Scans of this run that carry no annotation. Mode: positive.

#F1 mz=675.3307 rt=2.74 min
very strong, >60%	675.3309
strong, 25-60%	244.1278
medium, 5-25%	185.0920	189.0853	209.0906	215.1354	217.0869	227.1042	241.1273	245.1301	259.0922	269.1279	269.1889	302.1732	314.1388	322.1143	332.1451	373.1471	373.1707	384.1776	418.1973	658.3116

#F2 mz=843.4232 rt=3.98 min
very strong, >60%	843.4224
medium, 5-25%	215.1398	230.1091	281.1257	344.1799	360.1948	430.2232	437.1965	530.2869	551.3042	588.3000	744.3532	841.4191
weak, <5%	197.1325	429.2218	502.2605	547.2881	556.3099	603.3492	622.3386	645.3271	728.3634

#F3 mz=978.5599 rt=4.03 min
very strong, >60%	326.2062	530.2955	653.3603
strong, 25-60%	229.1549	376.2189	453.2402	552.2734	636.3427	654.3661	976.4656	978.5559
medium, 5-25%	439.2835	540.2791	553.2782	622.3174	625.3578	635.3412	644.3085	650.2828	655.3885	778.4582	975.4684

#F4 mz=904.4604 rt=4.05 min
very strong, >60%	527.2820
strong, 25-60%	229.1538	528.2855
medium, 5-25%	155.0797	203.1193	212.1072	244.1233	378.1816	404.1706	427.2469	428.2200	440.2483	441.2332	442.2448	512.2891	529.2874	530.2956	552.2766	588.3023	674.3416	902.4458	904.4541

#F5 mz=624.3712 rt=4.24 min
very strong, >60%	86.0986	183.1494	229.1169	527.1856
strong, 25-60%	127.0807	133.0887	171.0765	186.1259	197.1339	201.1211	202.0921	211.1482	217.1350	229.1543	245.1334	252.1312	263.1384	298.1852	380.1153	481.1865	493.2389	590.2949

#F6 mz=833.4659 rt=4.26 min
very strong, >60%	473.2738
strong, 25-60%	474.2780
medium, 5-25%	120.0796	176.0364	182.1201	195.1140	274.0887	279.1689	327.2242	333.2135	340.1878	360.1861	378.1616	455.2853	475.2865	555.3104	640.2998	749.4391	779.4385	780.4322	797.5361	815.4751

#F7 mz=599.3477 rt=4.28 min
very strong, >60%	360.1924
strong, 25-60%	263.1407	361.1917
medium, 5-25%	116.0707	197.1324	212.1012	217.1327	229.1553	230.1154	235.1440	245.1280	264.1455	296.1985	340.1316	362.1885	396.2662	416.2488	416.8817	424.2583	444.2406	459.2011	597.3494

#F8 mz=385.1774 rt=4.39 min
very strong, >60%	385.1780
medium, 5-25%	86.0932	98.0723	105.0469	107.0490	116.0720	120.0790	136.0938	149.0153	150.0935	153.0991	189.1459	209.1644	221.0677	233.1032	255.1149	282.9751	306.1227	307.1913	324.1309	330.1945	367.1603

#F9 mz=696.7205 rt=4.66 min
very strong, >60%	245.1120	360.1904
strong, 25-60%	200.1389	246.1145	583.3258
medium, 5-25%	173.1310	195.1139	226.1225	228.1325	242.1529	263.1382	342.1815	343.1940	356.1449	361.1917	467.2685	467.9004	472.2929	486.2663	584.3300	628.0128	693.3432

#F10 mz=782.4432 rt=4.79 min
very strong, >60%	473.2722
strong, 25-60%	474.2794
medium, 5-25%	169.1335	200.1353	245.1644	273.1265	304.8815	311.1929	359.1626	360.1888	376.2279	377.2188	379.2060	427.2666	455.2802	458.7000	573.4108	614.2322	617.3248	651.3445	677.0756	742.6707

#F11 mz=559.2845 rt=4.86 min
very strong, >60%	559.2840
strong, 25-60%	502.7382	503.2444
medium, 5-25%	120.0798	140.0036	149.0068	211.1523	247.1611	301.1484	381.2103	389.0473	396.7038	397.7033	407.2177	429.2100	453.2405	453.7486	504.2391	517.6530	537.2619	537.7772	540.7825

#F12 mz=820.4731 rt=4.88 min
very strong, >60%	473.2766
strong, 25-60%	474.2770
medium, 5-25%	126.0587	132.0998	211.1496	244.1293	245.1149	342.1917	360.1918	376.2200	382.1814	475.2799	495.3426	572.3414	574.3464	620.3437	622.8947	670.9247	754.9328	779.3455	811.5369	820.4633

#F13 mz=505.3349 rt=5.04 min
very strong, >60%	505.3358
medium, 5-25%	116.0672	129.1056	135.0082	136.0636	140.9884	166.1617	188.1053	202.1175	229.9753	294.2098	295.1721	296.0471	304.1743	328.1180	334.1652	334.9978	335.0451	356.0092	412.2513	415.3003	476.2187

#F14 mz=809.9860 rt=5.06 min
very strong, >60%	473.2759
strong, 25-60%	474.2788
medium, 5-25%	108.0550	133.0842	281.1921	309.1909	320.9871	342.1799	343.1786	360.1923	361.2021	388.2017	475.2736	523.2355	572.3366	573.3317	575.7755	610.7991	621.8884	695.0455	722.0042	797.8459

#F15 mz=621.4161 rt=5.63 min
very strong, >60%	621.4180
medium, 5-25%	132.0426	159.0917	174.1032	213.0459	229.1499	252.2685	255.0769	257.2500	262.9889	282.0191	350.7921	369.0517	379.0554	395.0265	407.1169	423.9696	425.0673	448.0215	466.1342	467.0059	499.1458

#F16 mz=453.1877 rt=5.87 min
very strong, >60%	453.1900
strong, 25-60%	107.0853
medium, 5-25%	84.0806	105.0101	108.0859	131.0007	135.0757	169.0155	177.0242	177.1300	189.0253	220.9580	229.9630	248.9767	260.9682	265.1046	273.9948	304.9824	305.6736	319.1164	359.2231	387.1835

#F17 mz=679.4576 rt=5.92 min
very strong, >60%	679.4553
medium, 5-25%	113.9651	149.0116	177.9805	190.9434	192.1678	223.0463	267.2064	357.9360	407.1051	419.0112	472.9360	474.8878	479.8435	482.7043	498.1694	545.9070	572.0748	588.9868	589.0544	661.3049	676.0734

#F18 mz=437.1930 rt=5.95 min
very strong, >60%	437.1925
medium, 5-25%	73.9970	87.0976	102.0932	130.9985	172.9948	176.0602	179.1013	201.1210	204.0409	222.0409	251.0922	252.1297	263.8923	289.0091	289.0530	302.9550	303.0760	310.9934	311.0320	387.6767	391.7422

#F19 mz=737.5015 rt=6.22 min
very strong, >60%	437.1927	737.5037
strong, 25-60%	438.2002
medium, 5-25%	115.0349	169.0154	223.2033	234.1843	247.0854	290.7619	304.9716	325.0806	343.2006	359.1324	365.0181	365.9074	371.2236	372.1281	431.0304	445.2105	647.6694	679.3066	695.0492

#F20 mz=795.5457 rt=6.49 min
very strong, >60%	795.5400
medium, 5-25%	132.0061	138.1280	151.0128	162.0489	170.0224	211.1438	282.9880	283.0181	284.1764	407.2894	431.8815	454.0545	512.2795	584.4602	591.1836	603.3534	633.1068	645.0874	664.0627	755.0635	757.0531

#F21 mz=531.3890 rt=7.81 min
very strong, >60%	531.3860
medium, 5-25%	104.9899	135.0014	176.0631	188.9272	188.9600	194.9502	209.0293	210.9189	228.0712	234.0177	299.9457	341.2929	368.7968	381.0363	384.2483	400.1166	433.1142	461.2465	467.9350	468.3608	476.2322

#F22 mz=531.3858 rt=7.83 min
very strong, >60%	531.3853
medium, 5-25%	130.9964	133.0889	135.0430	190.0464	195.9118	218.0339	226.9468	230.1504	242.2819	243.2948	259.9966	309.9326	335.3840	339.9501	341.3040	375.0300	383.1969	413.1847	445.7824	475.2480	520.0218

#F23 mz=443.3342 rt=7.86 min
very strong, >60%	443.3362
medium, 5-25%	97.0670	98.0645	102.0914	123.1064	139.0363	154.0896	198.8612	202.1094	208.0734	217.0869	253.1065	266.8527	274.1863	278.0975	284.2675	304.8893	340.3187	343.9682	378.9362	401.7687	417.3127

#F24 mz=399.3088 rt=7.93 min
very strong, >60%	399.3102
medium, 5-25%	131.0128	184.8754	190.0165	190.9631	214.0051	230.9204	268.9581	313.2068	338.1825	396.3603	396.7475

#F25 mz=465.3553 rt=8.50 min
very strong, >60%	465.3546
medium, 5-25%	92.1160	101.0576	102.0954	111.1100	128.1095	137.1372	140.0650	160.9656	183.0043	185.1268	186.9488	196.9847	266.0546	306.7354	313.2735	328.3120	339.8698	353.2294	353.2697	354.2380	390.7995

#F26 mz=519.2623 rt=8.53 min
very strong, >60%	519.2593
medium, 5-25%	66.9534	133.0637	145.0611	191.0262	194.0106	199.1332	219.1391	251.0518	251.1904	332.1954	359.3748	363.1797	390.9369	465.3589	514.3255	515.3403	515.6292	516.3588	517.2872	517.3657	517.4229

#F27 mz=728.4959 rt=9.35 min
very strong, >60%	685.4293
strong, 25-60%	589.5197	686.4346
medium, 5-25%	164.0032	184.0674	186.1246	198.8633	214.1322	280.2689	374.8362	437.8921	509.3003	540.6841	590.5184	591.5284	612.2184	670.8773	685.4949	685.5510	687.4376	726.5237	728.4869

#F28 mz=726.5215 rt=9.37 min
very strong, >60%	685.4352
strong, 25-60%	215.1449	686.4379
medium, 5-25%	87.0399	117.0933	168.9197	175.1353	186.1273	246.1427	258.3061	273.1790	284.6992	331.2276	368.6885	431.3400	515.0723	552.4933	587.1154	589.5103	590.5192	687.4314	724.0338

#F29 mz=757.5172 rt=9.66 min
very strong, >60%	757.5197
strong, 25-60%	186.1223	255.1539
medium, 5-25%	81.0292	97.0786	101.0994	117.0910	140.9058	160.1365	176.1552	190.8995	215.1432	233.1738	244.1673	273.1841	302.2150	331.2317	405.7465	506.6826	573.6592	729.6408	755.0436

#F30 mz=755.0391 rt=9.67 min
very strong, >60%	117.0939	215.1444
strong, 25-60%	157.0872	175.1352	176.1367	186.1232	233.1736	244.1636	273.1992	291.2191	407.3040
medium, 5-25%	187.1307	195.0000	255.1526	274.1726	302.7129	360.7358	447.2941	504.6818	506.3445	686.4349	755.0295

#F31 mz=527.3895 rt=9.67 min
very strong, >60%	527.3884
medium, 5-25%	231.1646	271.2149	273.0908	284.8170	322.8055	387.2463	414.2597	525.2889	525.3988
weak, <5%	101.0594	144.9148	162.9030	182.9017	213.1650	312.3025	327.3035	377.1808	382.2786	383.3326	519.1824	525.3563

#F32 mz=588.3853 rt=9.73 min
very strong, >60%	588.3825
medium, 5-25%	154.0842	162.9052	164.9311	177.1124	184.8882	201.0954	206.1360	215.1166	215.1632	254.2201	267.1344	299.2567	302.8508	326.0634	412.2708	420.2811	442.8479	459.3195	460.1998	519.3129	565.3846

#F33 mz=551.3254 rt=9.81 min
very strong, >60%	551.3265
medium, 5-25%	165.1589	184.8861	190.9216	221.0529	225.0073	232.1330	265.1212	282.2799	301.1415	317.9029	340.7899	359.1182	381.2924	411.1827	413.2831	429.2710	461.3574	508.3375	548.4674	549.3220	549.4235

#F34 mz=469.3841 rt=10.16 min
very strong, >60%	469.3839
medium, 5-25%	134.9986	162.9051	176.0598	182.8905	184.8881	186.8855	193.1441	200.8585	258.2804	260.8297	283.2685	285.8170	287.7898	304.8187	379.2172	413.2519	427.3113	428.2776	442.5255	467.3573	467.5239

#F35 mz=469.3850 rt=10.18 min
very strong, >60%	469.3837
medium, 5-25%	102.0870	118.9654	163.0499	165.1252	176.0652	177.1087	184.8855	185.8869	191.0942	214.1354	242.9563	247.0854	264.9652	268.9896	284.8065	311.0982	397.2774	402.2975	406.3026	445.3069	466.4685

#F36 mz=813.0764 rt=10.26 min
very strong, >60%	244.1640
strong, 25-60%	87.0437	117.1065	132.1020	175.1358	186.1239	186.1528	200.9546	203.1275	215.1432	229.1378	233.1730	273.1750	415.8105	479.0161	565.0118	669.9205	763.8065	764.9552	796.0208	804.0670	811.5080

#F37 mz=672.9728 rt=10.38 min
very strong, >60%	157.1254	175.1546	214.1449	669.9128
strong, 25-60%	87.0422	117.0967	128.0736	206.1369	210.0426	211.1417	233.1583	264.1775	270.9736	273.2033	371.2598	385.7352	411.3167	489.7808	573.4944	629.3749	669.7071	671.4316

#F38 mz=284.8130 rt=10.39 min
very strong, >60%	175.0626	186.0553
strong, 25-60%	188.0728
medium, 5-25%	80.9560	103.0537	128.0644	132.0886	136.1032	146.0627	147.0712	153.9490	160.0438	174.0566	174.9703	176.0673	187.0611	189.0825	200.0718	202.0843	213.1915	215.1378	226.8901

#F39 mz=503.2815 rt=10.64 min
very strong, >60%	503.2804
strong, 25-60%	457.2789
medium, 5-25%	184.8840	271.1458	311.1860	331.2060	341.1966	358.1951	360.9657	362.9967	379.2680	387.3398	399.2334	399.2612	400.2469	421.4312	436.8944	441.1137	456.2128	458.2807	500.2741	501.3474

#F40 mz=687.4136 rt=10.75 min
very strong, >60%	687.4122
strong, 25-60%	685.4335
medium, 5-25%	132.9944	182.0796	184.8909	226.9400	310.9963	327.2236	352.8012	357.3600	378.8612	392.9267	481.2412	482.9565	549.2177	560.5073	641.8892	643.0179	647.7043	681.2401	684.4400	684.5284

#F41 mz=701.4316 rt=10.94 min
very strong, >60%	701.4332
medium, 5-25%	99.0831	107.0102	107.9624	158.9659	187.1367	216.9203	226.9514	233.1736	234.1778	239.0874	242.8428	251.0490	258.1521	481.3093	496.3181	553.3796	563.5223	566.9626	644.3665	698.4457	699.7254

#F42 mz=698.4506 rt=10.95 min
very strong, >60%	90.9939	311.3452	457.2940	698.4434
strong, 25-60%	140.0628	158.9660	200.1202	200.9498	226.9492	244.1681	313.1930	320.8701	343.7771	493.1346	493.9162	531.3989	537.0320	678.7505	680.4448	680.4538	682.4534	695.9700

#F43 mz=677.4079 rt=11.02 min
very strong, >60%	677.4091
medium, 5-25%	128.9522	157.1022	175.0279	176.0340	176.1237	200.9493	222.9753	243.9401	272.1818	286.3188	337.9596	366.9014	374.9105	481.3037	487.9819	524.5779	539.4888	623.3915	662.4407	675.4468	675.5003

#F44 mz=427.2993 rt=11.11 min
very strong, >60%	427.3011
strong, 25-60%	226.9505
medium, 5-25%	74.0739	90.9742	107.9618	132.9876	135.0011	157.0969	158.9643	184.8855	209.1207	216.9867	222.9777	228.9270	242.8497	244.8518	284.8065	338.3494	347.1044	371.1633	425.2760	425.3635

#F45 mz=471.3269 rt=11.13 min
very strong, >60%	471.3301
strong, 25-60%	175.0324
medium, 5-25%	76.0252	80.9452	90.9742	134.9999	158.9690	176.0688	176.9451	198.9114	200.8760	210.0709	243.1335	255.1788	281.1488	285.2267	311.0253	323.8030	331.1740	427.2839	469.3205	469.3708

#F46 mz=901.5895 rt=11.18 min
very strong, >60%	901.5880
medium, 5-25%	81.0348	158.9593	174.9520	226.9551	252.8790	260.1315	276.8361	299.2545	312.0434	328.2941	389.1391	424.0323	538.5067	556.8544	599.0075	625.2354	645.3336	660.3611	705.0402	881.5912	896.5876

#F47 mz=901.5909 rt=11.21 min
very strong, >60%	901.5881
medium, 5-25%	115.0740	139.0813	226.9497	299.2498	311.1843	313.2708	314.2779	362.9231	371.2451	385.2205	389.2458	492.1689	537.4980	538.5125	587.5382	612.9700	645.3464	737.4747	861.1605	872.5678	885.0316

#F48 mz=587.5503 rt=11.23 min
very strong, >60%	587.5493
medium, 5-25%	90.9769	101.0598	117.0915	148.0310	156.9409	182.9133	184.8920	193.0459	217.9290	240.2664	257.9149	265.9061	300.9494	302.0091	308.9545	310.8617	337.9639	383.0114	506.3289	579.3130	585.4903

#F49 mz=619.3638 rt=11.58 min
very strong, >60%	619.3655
strong, 25-60%	616.5825
medium, 5-25%	142.9495	148.9531	176.0600	225.1411	230.9739	242.2752	313.0474	339.3558	346.7898	361.2075	419.8046	429.2990	473.3593	473.4155	476.3352	491.3021	560.4871	617.3887	617.5334	617.5926

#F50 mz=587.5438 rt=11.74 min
very strong, >60%	587.5425
medium, 5-25%	121.0969	176.0663	177.0443	192.9885	203.0781	218.9225	219.9030	226.9480	242.8435	278.1548	286.9932	435.9161	437.7442	459.3193	460.3339	461.3538	465.2861	504.5756	521.1238	584.8895	585.5530

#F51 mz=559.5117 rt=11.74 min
very strong, >60%	559.5121
medium, 5-25%	80.9481	89.0578	90.9726	158.9662	160.1883	163.0440	176.0643	226.9505	227.9673	233.0316	265.9160	269.0991	309.3214	345.2864	357.2043	395.4034	418.9880	491.1186	505.4467	515.3136	520.1078

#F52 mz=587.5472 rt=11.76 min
very strong, >60%	587.5466
medium, 5-25%	90.9763	113.8713	124.1196	136.0122	176.0652	184.8880	214.9940	216.9224	218.2357	251.8609	263.1883	280.1854	284.8136	286.9574	291.2229	334.8733	350.3820	404.3812	459.2106	459.3191	582.3704

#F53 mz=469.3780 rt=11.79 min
very strong, >60%	287.1773	469.3778
strong, 25-60%	66.0231	80.9489	85.1020	132.9853	157.0776	176.0670	185.9013	200.9524	242.8426	288.1724	355.0804	401.0202	466.3662	467.5100
medium, 5-25%	162.9947	226.9381	230.9808	310.1850	466.5519	467.3801

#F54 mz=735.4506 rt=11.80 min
very strong, >60%	735.4550
medium, 5-25%	118.0483	134.9993	156.9580	158.9645	185.1161	216.9306	226.9524	229.2589	237.0352	286.1862	308.8909	500.2804	519.3286	524.8337	565.3538	579.3787	608.9292	659.4265	731.4264	733.4996	733.5463

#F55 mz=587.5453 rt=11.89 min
very strong, >60%	474.3116	587.5465
strong, 25-60%	418.2444	475.3158	531.3785
medium, 5-25%	90.9782	176.0622	216.9190	218.9284	226.9452	236.1627	245.0117	275.0648	283.2987	286.1533	291.2467	306.1217	329.3993	385.1711	419.2603	530.3704	548.2213

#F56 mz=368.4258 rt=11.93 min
very strong, >60%	368.4285
medium, 5-25%	95.0931	176.0646	183.1844	184.1705	184.8834	186.0529	286.1779	324.3245	325.3254	350.3127
weak, <5%	307.0244	364.2715

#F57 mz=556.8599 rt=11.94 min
very strong, >60%	90.9747	184.8915	216.9272	226.9530	399.9856
strong, 25-60%	107.9663	120.0001	135.0038	165.1104	165.9314	175.0281	185.8876	216.9727	244.8478	282.8349	286.9873	315.1233	352.9744	353.2359	397.1678	421.2366	443.0000

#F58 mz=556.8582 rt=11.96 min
very strong, >60%	226.9483
strong, 25-60%	131.0707	158.9606	162.0515	174.0447	198.0813	216.9233	218.9160	272.9613	274.1746	282.0112	298.0156	311.0060	317.9152	330.1348	347.1884	371.2224	398.9341	488.0494	554.3728	554.4089	554.8490

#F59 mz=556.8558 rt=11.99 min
very strong, >60%	216.9233	226.9481
strong, 25-60%	158.9629	206.9949	218.9177	244.1650	286.9847	288.1867	352.8980	553.8542
medium, 5-25%	141.1646	162.0483	172.9552	288.9566	314.9478	354.9020	472.3279	476.2719	491.1496	554.3469	554.5626	554.8588

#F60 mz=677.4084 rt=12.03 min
very strong, >60%	677.4031
strong, 25-60%	176.0664
medium, 5-25%	154.9886	175.0354	190.0240	198.8577	218.9324	226.9548	227.8875	277.0566	282.0021	299.9483	310.3483	336.9295	337.9399	369.9875	415.3967	430.9149	632.1611	663.4833	674.5121	675.5018

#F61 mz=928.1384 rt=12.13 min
very strong, >60%	117.0911	215.1463	226.9464	287.1807	362.9200	690.0079	923.8197
strong, 25-60%	87.0446	88.0483	200.1230	216.9286	258.1564	352.9127	380.0319	420.8896	430.9283	553.6729	692.8672	697.7841	725.9218	824.5351	861.0173

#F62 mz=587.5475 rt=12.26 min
very strong, >60%	587.5467
medium, 5-25%	90.9782	111.9683	148.0277	160.0683	160.8842	162.0538	176.0643	178.0226	200.9492	216.9264	226.9562	248.1239	248.9293	271.1523	284.9071	312.0280	314.8647	386.9992	452.4457	460.0846	583.7292

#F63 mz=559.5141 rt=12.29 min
very strong, >60%	559.5152
medium, 5-25%	90.9823	149.1279	158.9638	176.0601	184.8825	204.9818	216.9663	218.9234	226.9519	260.1595	269.0974	336.9724	357.1914	426.0596	467.5171	484.3212	495.2095	515.3154	531.0576	536.2285	557.4459

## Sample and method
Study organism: Homo sapiens
Instrument: maXis
Preparation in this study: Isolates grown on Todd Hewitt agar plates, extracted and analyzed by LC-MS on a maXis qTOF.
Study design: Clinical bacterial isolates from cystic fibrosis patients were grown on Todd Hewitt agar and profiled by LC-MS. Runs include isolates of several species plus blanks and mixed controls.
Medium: Todd Hewitt agar
Material: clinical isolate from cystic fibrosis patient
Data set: CF Strains Todd Hewitt Agar
